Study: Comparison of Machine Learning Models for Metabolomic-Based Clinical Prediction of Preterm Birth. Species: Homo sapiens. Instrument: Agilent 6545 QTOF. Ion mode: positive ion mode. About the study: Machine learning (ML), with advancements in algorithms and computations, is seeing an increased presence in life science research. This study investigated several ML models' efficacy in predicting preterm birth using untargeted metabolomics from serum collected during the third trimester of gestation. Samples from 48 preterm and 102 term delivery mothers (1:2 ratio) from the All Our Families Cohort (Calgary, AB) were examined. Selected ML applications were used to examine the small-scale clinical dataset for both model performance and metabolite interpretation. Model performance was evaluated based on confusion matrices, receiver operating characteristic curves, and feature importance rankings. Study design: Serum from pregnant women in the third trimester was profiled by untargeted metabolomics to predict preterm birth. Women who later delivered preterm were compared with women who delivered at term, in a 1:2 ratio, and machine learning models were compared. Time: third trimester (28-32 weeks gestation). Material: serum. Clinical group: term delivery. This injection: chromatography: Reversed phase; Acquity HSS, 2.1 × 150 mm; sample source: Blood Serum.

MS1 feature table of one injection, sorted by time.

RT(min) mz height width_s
6.57 463.269 9.5e2 8
6.58 235.093 1.6e3 4
6.58 121.089 2.4e3 4
6.58 178.099 1.0e3 3
6.59 205.122 2.3e3 3
6.60 216.099 1.2e3 3
6.60 122.096 1.6e3 5
6.61 485.281 7.9e2 7
6.61 208.133 7.0e2 3
6.61 263.124 1.6e3 6
6.62 193.119 4.1e3 6
6.62 267.120 2.7e3 5
6.62 305.133 2.5e3 4
6.62 233.114 4.9e3 5
6.62 243.158 4.2e3 3
6.62 170.575 2.4e3 3
6.62 299.116 7.6e2 4
6.62 213.043 7.1e2 3
6.62 157.084 6.9e2 41
6.63 261.169 3.9e3 4
6.63 256.159 1.1e3 5
6.63 177.007 7.9e2 62
6.63 331.208 3.9e3 6
6.63 150.062 1.3e3 3
6.65 214.143 1.9e3 3
6.66 281.135 1.5e3 5
6.67 269.114 1.9e3 4
6.68 241.176 8.5e2 4
6.68 227.125 8.2e2 4
6.68 653.406 5.3e3 8
6.68 311.145 8.3e2 8
6.68 247.130 7.4e2 13
6.68 366.218 6.7e2 4
6.70 331.150 2.1e3 4
6.70 257.135 8.4e2 7
6.71 294.195 2.9e3 3
6.71 142.562 7.2e2 4
6.71 170.154 3.2e3 4
6.71 375.233 3.2e3 8
6.71 285.166 2.3e3 9
6.71 654.409 1.4e3 8
6.71 313.161 1.1e3 6
6.71 147.030 9.7e2 78
6.72 360.210 2.4e3 10
6.73 248.128 1.1e3 4
6.73 325.161 8.7e2 5
6.73 697.432 3.0e3 8
6.74 263.161 1.0e3 4
6.75 301.161 1.5e3 6
6.75 207.098 1.3e3 5
6.75 81.520 8.1e2 51
6.76 741.458 1.5e3 9
6.76 208.132 7.7e2 7
6.76 340.210 4.6e3 4
6.76 382.223 3.1e3 9
6.76 406.218 3.1e3 9
6.77 269.171 1.3e3 4
6.77 148.562 1.1e3 3
6.77 785.484 8.2e2 8
6.77 199.132 8.1e2 4
6.78 261.108 1.5e3 4
6.78 404.237 3.1e3 9
6.78 419.259 1.8e3 8
6.78 382.725 1.2e3 8
6.79 237.145 2.6e3 5
6.79 329.192 2.1e3 6
6.79 334.236 1.5e3 3
6.79 323.181 1.2e3 4
6.79 237.109 1.7e3 8
6.80 158.153 1.3e3 4
6.80 579.333 9.7e2 11
6.80 244.262 7.1e2 4
6.81 142.123 6.9e2 4
6.81 193.120 3.4e3 4
6.82 123.080 7.1e2 14
6.82 267.119 1.3e3 4
6.82 623.359 9.0e2 10
6.82 183.101 8.3e2 14
6.82 178.123 7.4e2 4
6.83 89.507 2.6e3 78
6.83 339.176 1.4e3 6
6.83 210.146 1.3e3 3
6.83 217.080 7.4e2 4
6.83 277.104 3.6e3 3
6.83 426.250 2.7e3 9
6.83 345.187 1.5e3 5
6.84 292.189 2.9e3 5
6.84 425.213 1.1e3 4
6.84 211.596 1.7e3 6
6.84 448.764 9.1e2 10
6.85 126.549 8.4e2 4
6.85 667.385 7.4e2 9
6.86 470.777 8.9e2 9
6.86 515.245 1.1e3 4
6.86 407.204 9.5e2 4
6.86 463.286 9.2e2 7
6.86 219.174 8.8e2 4
6.86 271.189 8.7e2 3
6.86 367.203 6.9e2 9
6.87 448.263 2.3e3 9
6.87 470.276 1.6e3 8
6.88 389.214 1.7e3 6
6.88 205.120 1.1e3 7
6.88 308.185 8.1e2 4
6.89 315.177 1.1e3 4
6.89 264.157 1.5e3 4
6.89 492.289 1.3e3 9
6.90 337.124 2.5e3 3
6.90 373.218 1.2e3 7
6.91 331.150 1.0e3 3
6.91 263.161 1.0e3 9
6.91 301.197 8.1e2 6
6.92 473.234 1.2e3 3
6.92 323.146 7.1e2 11
6.92 417.244 6.8e2 8
6.92 230.175 9.8e2 5
6.92 133.051 8.9e2 4
6.92 514.302 8.0e2 9
6.93 203.127 3.9e3 3
6.93 302.044 2.3e3 4
6.93 195.138 2.3e3 5
6.93 238.146 1.3e3 4
6.93 271.151 1.1e3 4
6.93 355.171 9.8e2 4
6.93 367.171 8.6e2 10
6.93 97.101 8.1e2 3
6.93 121.543 6.8e2 5
6.93 149.540 6.8e2 5
6.93 157.123 5.2e3 4
6.93 112.036 3.3e3 4
6.93 153.091 3.2e3 3
6.93 142.056 2.7e3 4
6.93 471.193 2.5e3 3
6.93 465.176 1.6e3 3
6.93 167.065 1.5e3 5
6.93 288.154 1.1e3 3
6.93 309.061 8.8e2 6
6.93 162.068 8.2e2 4
6.93 645.313 7.6e2 2
6.93 274.049 6.8e2 5
6.94 282.100 2.7e3 4
6.94 107.086 2.1e3 4
6.94 287.080 1.9e3 4
6.94 298.073 1.6e3 3
6.94 263.125 1.5e3 6
6.94 458.158 1.5e3 3
6.94 490.273 1.0e3 3
6.94 411.227 9.2e2 10
6.94 332.068 9.0e2 4
6.94 310.086 8.4e2 4
6.94 459.164 8.3e2 2
6.94 135.080 3.2e3 4
6.94 198.185 1.2e3 3
6.94 91.054 1.1e3 3
6.95 209.117 4.4e3 3
6.95 439.192 8.9e2 6
6.95 433.239 1.2e3 9
6.96 295.151 3.2e3 6
6.96 223.095 2.4e3 4
6.97 251.161 4.3e3 10
6.97 423.197 3.5e3 3
6.97 326.051 9.0e2 7
6.97 355.208 1.3e3 4
6.97 217.047 1.3e3 4
6.97 283.114 1.0e3 3
6.98 163.039 2.5e3 3
6.98 279.038 1.5e3 4
6.99 193.120 2.0e3 7
6.99 316.247 1.1e3 3
6.99 367.135 7.2e2 4
7.00 337.161 3.0e3 5
7.00 477.266 6.8e2 10
7.02 265.104 3.6e3 4
7.02 237.109 3.3e3 5
7.02 209.151 9.9e2 4
7.02 324.177 6.8e2 4
7.03 253.141 9.9e2 13
7.04 295.114 1.5e3 4
7.04 158.962 4.1e3 64
7.04 186.148 2.8e3 4
7.04 173.165 8.3e2 4
7.05 68.993 1.8e3 80
7.05 84.960 1.8e3 68
7.05 483.254 1.5e3 4
7.06 535.343 2.2e3 9
7.06 101.950 1.3e3 13
7.06 337.197 9.9e2 4
7.07 261.109 3.1e3 4
7.07 447.291 1.6e3 7
7.07 72.937 7.0e2 165
7.07 233.114 1.7e3 5
7.08 491.317 1.4e3 8
7.08 151.075 1.2e3 4
7.08 292.189 1.1e3 3
7.08 292.151 5.5e3 3
7.08 421.182 4.1e3 3
7.08 230.048 1.6e3 4
7.08 119.086 1.1e3 4
7.08 383.202 9.2e2 5
7.09 579.369 3.2e3 9
7.09 189.022 1.9e3 4
7.09 133.065 1.6e3 3
7.09 235.027 1.4e3 3
7.09 223.130 1.0e3 6
7.09 236.161 3.8e3 8
7.09 291.018 1.0e3 4
7.09 276.053 7.4e2 4
7.10 279.156 4.5e3 4
7.10 668.425 1.1e3 10
7.10 274.237 1.0e3 4
7.10 236.066 7.9e2 4
7.10 253.104 1.6e3 4
7.10 191.164 1.0e3 4
7.11 623.396 3.9e3 9
7.11 712.451 7.5e2 10
7.13 667.422 3.9e3 9
7.13 711.448 2.5e3 9
7.13 91.007 6.9e2 29
7.13 389.232 3.2e3 7
7.13 367.218 2.5e3 9
7.13 755.474 1.7e3 10
7.13 407.202 1.4e3 4
7.13 327.176 1.1e3 4
7.13 107.967 9.0e2 12
7.14 247.130 7.2e2 8
7.14 400.253 8.2e2 8
7.14 96.960 8.0e2 55
7.14 430.780 7.3e2 9
7.15 756.477 7.0e2 9
7.15 309.129 1.3e3 3
7.16 411.245 3.6e3 9
7.16 433.258 3.4e3 7
7.16 142.042 9.3e2 3
7.16 121.528 8.0e2 4
7.16 123.080 7.1e2 5
7.17 455.271 2.9e3 9
7.17 205.120 2.4e3 4
7.17 145.065 2.0e3 3
7.17 537.301 1.9e3 3
7.17 209.115 1.6e3 5
7.17 117.069 1.2e3 4
7.18 163.075 4.4e3 4
7.18 381.187 3.5e3 4
7.18 376.127 1.2e3 5
7.18 238.103 1.1e3 3
7.18 799.500 1.0e3 8
7.18 398.108 8.8e2 7
7.18 381.118 8.6e2 6
7.19 359.136 4.1e3 4
7.19 382.143 3.2e3 6
7.19 125.096 2.7e3 4
7.19 329.102 2.5e3 4
7.19 209.048 1.3e3 4
7.19 169.594 1.2e3 4
7.19 369.122 1.1e3 4
7.19 107.086 9.5e2 3
7.19 279.119 7.9e2 8
7.19 239.163 5.1e3 3
7.19 320.182 4.1e3 4
7.19 171.101 3.6e3 4
7.19 615.307 2.9e3 3
7.19 301.197 2.4e3 11
7.19 609.290 2.2e3 3
7.19 602.273 2.0e3 3
7.19 221.153 2.0e3 3
7.19 603.279 2.0e3 2
7.19 889.484 1.9e3 2
7.19 203.093 1.5e3 4
7.19 292.211 1.4e3 4
7.19 69.069 7.7e2 4
7.19 678.302 7.5e2 3
7.19 422.266 6.9e2 9
7.20 328.095 2.5e3 4
7.20 477.284 2.2e3 9
7.20 366.216 1.7e3 4
7.20 185.569 1.3e3 4
7.20 158.153 1.3e3 8
7.20 331.104 1.0e3 4
7.20 243.090 9.2e2 4
7.20 575.278 7.8e2 3
7.20 91.054 7.7e2 4
7.21 393.187 7.9e2 5
7.21 648.333 8.4e2 5
7.21 535.286 8.0e2 4
7.21 404.125 7.7e2 7
7.22 626.351 1.5e3 4
7.22 521.310 1.4e3 9
7.23 499.296 1.9e3 10
7.23 477.785 1.2e3 11
7.23 285.166 7.1e2 7
7.24 421.182 3.5e3 3
7.24 223.096 1.3e3 4
7.24 543.323 1.1e3 9
7.24 488.301 8.1e2 4
7.24 313.160 1.4e3 4
7.24 181.085 1.4e3 4
7.24 353.192 1.4e3 5
7.24 565.346 8.7e2 19
7.24 330.263 7.8e2 4
7.24 390.225 7.6e2 4
7.24 277.105 7.6e2 3
7.25 391.208 1.6e3 5
7.25 145.122 7.6e2 4
7.25 396.215 7.5e2 3
7.26 309.166 4.9e3 4
7.26 375.220 2.7e3 3
7.26 531.282 2.1e3 3
7.26 217.120 1.2e3 5
7.26 441.207 1.0e3 4
7.26 261.144 1.0e3 7
7.26 190.001 1.0e3 4
7.26 546.246 8.5e2 3
7.26 172.028 3.3e3 4
7.26 339.176 2.3e3 5
7.26 57.069 2.1e3 5
7.26 490.220 1.6e3 3
7.26 538.252 1.0e3 3
7.26 367.173 7.6e2 10
7.26 364.116 7.2e2 3
7.27 345.223 5.3e3 8
7.27 320.101 4.6e3 4
7.27 521.261 2.5e3 3
7.27 313.096 2.1e3 5
7.27 230.143 1.6e3 3
7.27 246.118 1.0e3 3
7.27 411.197 1.0e3 4
7.27 371.097 8.9e2 4
7.27 240.129 7.7e2 3
7.28 188.000 2.3e3 4
7.28 150.071 1.7e3 6
7.28 109.101 1.4e3 5
7.28 175.080 1.2e3 5
7.28 291.156 9.4e2 12
7.28 327.140 8.8e2 6
7.28 265.140 1.5e3 5
7.29 208.169 1.5e3 3
7.29 418.234 8.9e2 9
7.29 170.083 1.5e3 5
7.29 397.181 8.7e2 4
7.30 249.109 3.1e3 4
7.30 386.252 7.3e2 3
7.30 265.176 2.6e3 8
7.30 484.273 7.7e2 8
7.31 440.247 9.5e2 8
7.31 410.288 9.0e2 4
7.31 157.083 8.9e2 9
7.32 462.261 8.5e2 9
7.32 247.129 4.3e3 4
7.33 433.275 4.6e3 11
7.34 90.507 2.9e3 9
7.34 477.300 2.5e3 11
7.34 346.226 9.4e2 8
7.35 213.146 5.0e3 4
7.35 128.951 1.8e3 80
7.35 186.956 1.0e3 69
7.35 167.142 9.7e2 4
7.35 329.194 1.4e3 4
7.36 239.127 1.2e3 4
7.36 337.198 1.2e3 6
7.36 185.154 1.0e3 4
7.36 193.119 9.5e2 6
7.36 177.007 7.4e2 6
7.37 125.986 3.1e3 89
7.37 142.976 1.0e3 6
7.37 281.114 7.9e2 4
7.37 390.248 4.6e3 4
7.37 355.210 4.3e3 3
7.37 391.207 2.5e3 3
7.37 206.088 2.3e3 3
7.37 296.255 1.4e3 3
7.37 411.177 9.0e2 4
7.38 69.994 1.7e3 9
7.38 216.097 1.3e3 3
7.38 199.180 1.3e3 3
7.38 243.054 1.2e3 3
7.38 169.053 1.1e3 3
7.38 210.080 1.0e3 3
7.38 463.189 7.4e2 4
7.39 337.161 5.2e3 4
7.39 311.182 4.0e3 4
7.39 271.049 1.2e3 3
7.39 355.143 9.2e2 2
7.39 221.162 8.7e2 4
7.39 158.153 8.0e2 3
7.39 91.504 1.3e3 7
7.40 239.103 8.5e2 3
7.40 233.113 8.8e2 5
7.41 230.247 1.3e3 3
7.41 237.109 7.2e2 11
7.41 397.182 1.0e3 6
7.41 563.244 9.4e2 3
7.42 315.163 1.8e3 3
7.42 364.117 1.2e3 8
7.42 318.166 7.3e2 4
7.43 371.097 4.3e3 5
7.43 57.069 3.1e3 9
7.43 355.194 2.6e3 4
7.43 109.101 1.8e3 8
7.43 369.188 1.7e3 8
7.43 401.219 1.0e3 5
